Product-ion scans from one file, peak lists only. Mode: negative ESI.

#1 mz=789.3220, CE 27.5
{"peak_list": {"78.9591": 122, "79.9574": 38, "96.9602": 1000, "96.9693": 139}}

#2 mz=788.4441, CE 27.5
{"peak_list": {"61.9883": 1000}}

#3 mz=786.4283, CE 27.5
{"peak_list": {"61.9883": 1000, "116.9284": 33, "183.1392": 89, "277.2172": 128, "723.4315": 204, "724.4323": 53}}

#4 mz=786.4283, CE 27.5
{"peak_list": {"61.9883": 1000, "78.9591": 32, "80.9652": 32, "183.1391": 195, "277.2172": 66, "327.2188": 32, "723.4324": 204, "724.4330": 50}}

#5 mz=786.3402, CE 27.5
{"peak_list": {"61.9883": 1000}}

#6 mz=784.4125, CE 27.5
{"peak_list": {"61.9883": 1000}}

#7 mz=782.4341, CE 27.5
{"peak_list": {"61.9883": 1000}}

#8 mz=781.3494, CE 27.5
{"peak_list": {"60.9930": 161, "61.9883": 40, "88.9880": 1000, "89.0244": 66, "323.2225": 36}}

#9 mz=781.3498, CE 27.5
{"peak_list": {"60.9931": 180, "88.9881": 1000, "89.0244": 63}}

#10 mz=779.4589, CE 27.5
{"peak_list": {"59.0138": 221, "61.9883": 62, "195.1389": 77, "205.1240": 70, "223.1339": 784, "235.0816": 63, "253.0922": 75, "277.2171": 1000, "278.2206": 94, "459.2220": 63}}

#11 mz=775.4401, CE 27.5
{"peak_list": {"58.0030": 112, "61.9883": 1000, "152.9954": 126, "170.0777": 113, "228.8009": 127, "329.7489": 126, "538.2229": 141, "548.8749": 129, "551.7275": 143, "597.4127": 128}}

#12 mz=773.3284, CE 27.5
{"peak_list": {"78.9590": 143, "79.9573": 38, "96.9601": 1000, "96.9693": 171}}

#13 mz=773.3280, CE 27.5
{"peak_list": {"78.9591": 146, "79.9574": 36, "96.9602": 1000, "96.9693": 178}}

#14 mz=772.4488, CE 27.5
{"peak_list": {"61.9883": 1000}}

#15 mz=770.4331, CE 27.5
{"peak_list": {"61.9883": 1000}}

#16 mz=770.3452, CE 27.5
{"peak_list": {"61.9883": 1000}}

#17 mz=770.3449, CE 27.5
{"peak_list": {"61.9883": 1000}}

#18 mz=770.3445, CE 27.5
{"peak_list": {"61.9883": 1000}}

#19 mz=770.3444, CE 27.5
{"peak_list": {"61.9883": 1000, "125.0244": 58, "171.1025": 48, "209.1180": 87, "309.2076": 31}}

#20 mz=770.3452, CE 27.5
{"peak_list": {"61.9883": 1000}}

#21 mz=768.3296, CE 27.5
{"peak_list": {"61.9883": 1000, "125.0245": 36, "169.0142": 48}}

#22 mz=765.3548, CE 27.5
{"peak_list": {"60.9931": 160, "88.9881": 1000, "89.0245": 82}}

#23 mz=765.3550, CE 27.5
{"peak_list": {"60.9931": 186, "88.9881": 1000, "89.0245": 82}}

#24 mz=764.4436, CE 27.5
{"peak_list": {"61.9883": 1000, "79.9573": 62, "80.9652": 234, "94.9807": 81, "164.9860": 47, "183.1392": 123, "225.0069": 75, "255.2325": 195, "701.4480": 329, "702.4491": 87}}

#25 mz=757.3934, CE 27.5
{"peak_list": {"61.9883": 1000, "78.9590": 958, "96.9696": 156, "152.9956": 366, "255.2332": 127, "277.2173": 248, "293.2104": 155, "318.0807": 92, "630.7408": 105, "666.4211": 100}}

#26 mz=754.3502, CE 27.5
{"peak_list": {"61.9883": 1000}}

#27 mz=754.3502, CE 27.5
{"peak_list": {"61.9883": 1000}}

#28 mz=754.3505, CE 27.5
{"peak_list": {"61.9883": 1000, "209.1180": 33}}

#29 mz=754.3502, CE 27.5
{"peak_list": {"61.9883": 1000}}

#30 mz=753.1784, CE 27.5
{"peak_list": {"151.0036": 53, "178.9984": 48, "214.0273": 49, "271.0245": 261, "287.0198": 111, "300.0276": 52, "316.0222": 716, "317.0287": 188, "463.0881": 1000, "464.0915": 144}}

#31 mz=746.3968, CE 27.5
{"peak_list": {"61.9883": 1000}}

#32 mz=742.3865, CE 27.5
{"peak_list": {"61.9883": 1000}}

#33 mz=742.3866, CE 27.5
{"peak_list": {"61.9883": 1000, "88.9881": 61}}

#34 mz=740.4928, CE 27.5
{"peak_list": {"61.9883": 1000}}

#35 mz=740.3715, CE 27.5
{"peak_list": {"61.9883": 1000, "209.1191": 46, "211.1341": 57, "212.1379": 35, "293.2124": 49, "294.2160": 31}}

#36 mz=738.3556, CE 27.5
{"peak_list": {"61.9883": 1000}}

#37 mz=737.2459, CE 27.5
{"peak_list": {"61.9883": 80, "123.0089": 65, "125.0245": 787, "151.0034": 45, "169.0143": 1000, "329.1028": 54, "341.1031": 72, "344.1259": 77, "359.1494": 56, "737.2441": 390}}

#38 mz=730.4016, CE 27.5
{"peak_list": {"61.9883": 1000}}

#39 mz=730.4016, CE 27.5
{"peak_list": {"61.9883": 1000}}

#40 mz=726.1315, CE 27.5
{"peak_list": {"61.9883": 61, "125.0245": 504, "161.0243": 105, "169.0142": 1000, "170.0179": 48, "177.0191": 65, "217.0141": 65, "331.0822": 112, "493.1135": 75, "511.1248": 131}}

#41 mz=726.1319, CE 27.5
{"peak_list": {"61.9883": 47, "125.0245": 561, "161.0244": 114, "169.0143": 1000, "177.0193": 80, "217.0143": 66, "327.2168": 51, "331.0825": 108, "493.1147": 56, "511.1245": 123}}

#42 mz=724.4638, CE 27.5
{"peak_list": {"61.9883": 1000, "78.9591": 110, "152.9959": 55, "171.1023": 31}}

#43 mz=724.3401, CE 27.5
{"peak_list": {"61.9883": 1000}}

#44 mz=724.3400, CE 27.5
{"peak_list": {"61.9883": 1000}}

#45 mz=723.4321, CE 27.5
{"peak_list": {"59.0137": 68, "183.1390": 65, "209.1182": 655, "211.1338": 1000, "212.1374": 64, "227.1285": 64, "253.0929": 219, "275.2011": 55, "277.2170": 354, "293.2121": 649}}

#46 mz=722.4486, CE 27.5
{"peak_list": {"61.9883": 1000}}

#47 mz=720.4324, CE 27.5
{"peak_list": {"61.9883": 1000}}

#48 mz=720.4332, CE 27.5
{"peak_list": {"59.0138": 56, "61.9883": 1000, "223.1341": 133, "224.1375": 70, "277.2172": 129, "278.2206": 88}}

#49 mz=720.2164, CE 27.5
{"peak_list": {"61.9883": 1000}}

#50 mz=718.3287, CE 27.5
{"peak_list": {"61.9883": 1000}}

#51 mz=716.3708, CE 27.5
{"peak_list": {"61.9883": 1000}}

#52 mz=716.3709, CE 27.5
{"peak_list": {"61.9883": 1000}}

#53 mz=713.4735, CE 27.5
{"peak_list": {"96.9601": 445, "125.0245": 37, "151.0036": 25, "169.0137": 22, "178.9987": 18, "317.0297": 68, "615.0967": 51, "616.1048": 17, "677.4924": 35, "713.4734": 1000}}

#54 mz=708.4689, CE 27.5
{"peak_list": {"61.9883": 1000, "80.9652": 42}}

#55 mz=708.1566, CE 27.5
{"peak_list": {"125.0245": 535, "147.0451": 33, "161.0244": 37, "164.0715": 75, "169.0142": 1000, "170.0176": 42, "206.0820": 92, "305.0666": 37, "457.0774": 72}}

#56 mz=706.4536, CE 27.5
{"peak_list": {"61.9883": 1000}}

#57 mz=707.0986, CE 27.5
{"peak_list": {"79.9573": 38, "96.9601": 1000, "125.0244": 123, "177.0192": 85, "255.0295": 31, "305.0666": 60, "423.0721": 118, "441.0822": 89, "609.1230": 38}}

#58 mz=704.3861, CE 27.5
{"peak_list": {"61.9883": 1000}}

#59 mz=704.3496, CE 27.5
{"peak_list": {"61.9883": 1000}}

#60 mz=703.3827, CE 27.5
{"peak_list": {"61.9882": 1000, "78.9588": 444, "152.9960": 552, "169.0144": 465, "171.1029": 475, "239.2994": 463, "255.2335": 664}}

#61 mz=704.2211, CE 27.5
{"peak_list": {"61.9883": 1000}}

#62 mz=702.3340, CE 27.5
{"peak_list": {"61.9883": 1000}}

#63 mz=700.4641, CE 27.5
{"peak_list": {"61.9883": 1000, "78.9590": 78, "152.9966": 53, "255.2324": 64, "293.2095": 36, "294.2149": 41, "295.2277": 78}}

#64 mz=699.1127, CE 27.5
{"peak_list": {"125.0245": 532, "161.0245": 96, "169.0143": 1000, "170.0177": 39, "177.0194": 60, "217.0142": 53, "331.0824": 83, "373.2595": 79, "493.1142": 54, "511.1245": 110}}

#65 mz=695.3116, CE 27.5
{"peak_list": {"59.0138": 1000, "78.9590": 136, "695.3118": 487}}

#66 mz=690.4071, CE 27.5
{"peak_list": {"61.9883": 1000}}

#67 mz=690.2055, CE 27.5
{"peak_list": {"61.9883": 182, "69.9474": 32, "78.9590": 32, "481.1502": 60, "495.1669": 113, "551.1934": 266, "552.1960": 68, "595.1841": 35, "627.2093": 1000, "628.2121": 231}}

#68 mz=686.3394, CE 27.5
{"peak_list": {"61.9883": 1000}}

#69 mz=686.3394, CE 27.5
{"peak_list": {"61.9883": 1000}}

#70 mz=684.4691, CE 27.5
{"peak_list": {"61.9883": 1000, "255.2320": 52, "279.2325": 101}}

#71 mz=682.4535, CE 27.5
{"peak_list": {"61.9883": 1000, "78.9591": 37, "255.2337": 128, "277.2173": 231}}

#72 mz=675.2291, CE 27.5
{"peak_list": {"107.0138": 142, "123.0089": 148, "125.0245": 526, "139.0036": 78, "151.0035": 87, "168.0063": 94, "169.0142": 534, "271.0463": 71, "523.2175": 229, "675.2256": 1000}}

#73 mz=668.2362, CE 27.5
{"peak_list": {"61.9883": 1000, "171.1029": 120, "277.2172": 78}}

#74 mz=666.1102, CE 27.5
{"peak_list": {"61.9883": 48, "125.0245": 585, "126.0279": 54, "161.0245": 67, "169.0142": 1000, "170.0177": 84, "177.0193": 52, "217.0142": 45, "271.0614": 61, "451.1031": 63}}

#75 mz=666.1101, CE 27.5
{"peak_list": {"61.9883": 58, "125.0245": 531, "126.0279": 40, "161.0245": 50, "169.0143": 1000, "170.0176": 80, "177.0194": 53, "271.0614": 56, "433.0929": 37, "451.1034": 59}}

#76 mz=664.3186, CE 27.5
{"peak_list": {"61.9883": 1000}}

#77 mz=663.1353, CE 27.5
{"peak_list": {"125.0245": 596, "161.0244": 105, "169.0142": 1000, "177.0193": 90, "189.0193": 50, "217.0141": 80, "331.0823": 109, "357.0613": 48, "371.0773": 58, "511.1244": 133}}

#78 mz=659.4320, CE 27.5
{"peak_list": {"59.0138": 1000, "61.9884": 46}}

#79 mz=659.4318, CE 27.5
{"peak_list": {"59.0138": 1000, "61.9883": 36, "78.9591": 49}}

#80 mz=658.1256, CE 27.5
{"peak_list": {"125.0239": 124, "169.0143": 140, "259.0252": 70, "270.0158": 69, "271.0239": 390, "287.0198": 249, "316.0221": 1000, "317.0273": 132, "595.1296": 985, "596.1339": 124}}

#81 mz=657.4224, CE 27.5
{"peak_list": {"125.0275": 110, "150.0720": 477, "163.0800": 80, "169.0177": 98, "179.1114": 241, "209.1220": 99, "480.3458": 107, "494.3620": 92, "495.3696": 1000, "496.3727": 129}}

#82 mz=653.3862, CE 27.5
{"peak_list": {"61.9883": 1000}}

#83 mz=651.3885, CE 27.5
{"peak_list": {"78.9591": 1000, "96.9699": 92, "152.9959": 520, "209.1182": 239, "223.1333": 90, "255.2332": 773, "277.2159": 98, "391.2279": 182, "619.3605": 409, "651.3939": 171}}

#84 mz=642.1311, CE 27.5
{"peak_list": {"151.0038": 34, "243.0300": 83, "255.0297": 199, "271.0246": 448, "272.0304": 43, "300.0273": 1000, "301.0325": 114, "579.1353": 900, "580.1386": 115}}

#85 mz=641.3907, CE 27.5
{"peak_list": {"61.9860": 62, "61.9896": 155, "125.0266": 125, "130.0896": 91, "136.0552": 485, "149.0631": 76, "165.0920": 279, "169.0143": 56, "479.3378": 1000, "480.3412": 125}}

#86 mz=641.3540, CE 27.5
{"peak_list": {"183.1389": 62, "211.1338": 1000, "212.1374": 40, "253.0927": 47, "447.2231": 50}}

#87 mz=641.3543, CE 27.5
{"peak_list": {"183.1390": 72, "211.1339": 1000, "212.1371": 51, "253.0929": 35, "447.2245": 49}}

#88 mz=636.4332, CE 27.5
{"peak_list": {"61.9883": 1000}}

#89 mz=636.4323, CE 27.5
{"peak_list": {"61.9883": 1000}}

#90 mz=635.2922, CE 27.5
{"peak_list": {"60.9930": 166, "61.9882": 60, "70.0707": 68, "88.9880": 1000, "89.0244": 94, "125.0242": 32, "169.0143": 52}}

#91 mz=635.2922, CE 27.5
{"peak_list": {"60.9930": 166, "61.9882": 60, "70.0707": 68, "88.9880": 1000, "89.0244": 94, "125.0242": 32, "169.0143": 52}}

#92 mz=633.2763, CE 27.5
{"peak_list": {"60.9931": 173, "61.9883": 36, "88.9881": 1000, "89.0244": 102, "125.0248": 44, "169.0141": 41}}

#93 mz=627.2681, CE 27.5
{"peak_list": {"78.9591": 259, "79.9574": 34, "96.9601": 1000, "96.9696": 381, "465.3600": 65}}

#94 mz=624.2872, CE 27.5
{"peak_list": {"61.9883": 1000, "78.9591": 36, "152.9959": 49, "463.3445": 41}}

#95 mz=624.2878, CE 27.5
{"peak_list": {"61.9883": 1000, "79.9574": 58, "125.0246": 51, "136.0532": 46, "463.3450": 84}}

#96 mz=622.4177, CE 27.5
{"peak_list": {"61.9883": 1000, "470.6629": 31}}

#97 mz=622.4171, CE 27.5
{"peak_list": {"50.9477": 33, "61.9883": 1000, "86.9776": 38, "200.9900": 32, "461.1881": 92, "462.1917": 120, "520.1993": 43, "521.2058": 107, "535.2244": 58, "536.2244": 150}}

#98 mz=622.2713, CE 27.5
{"peak_list": {"61.9883": 1000, "75.0088": 37}}

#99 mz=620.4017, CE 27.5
{"peak_list": {"61.9883": 1000, "78.9591": 92, "516.2421": 39}}

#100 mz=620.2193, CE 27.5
{"peak_list": {"61.9883": 77, "123.0089": 89, "125.0245": 369, "151.0036": 65, "169.0142": 458, "170.0178": 85, "211.0245": 114, "271.0454": 116, "557.2234": 1000, "558.2280": 125}}

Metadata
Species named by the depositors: Calliandra haematocephala
Mass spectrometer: Q Exactive
Data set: Reference metabolome of Calliandra haematocephala, several tissues, redundant spectra removed
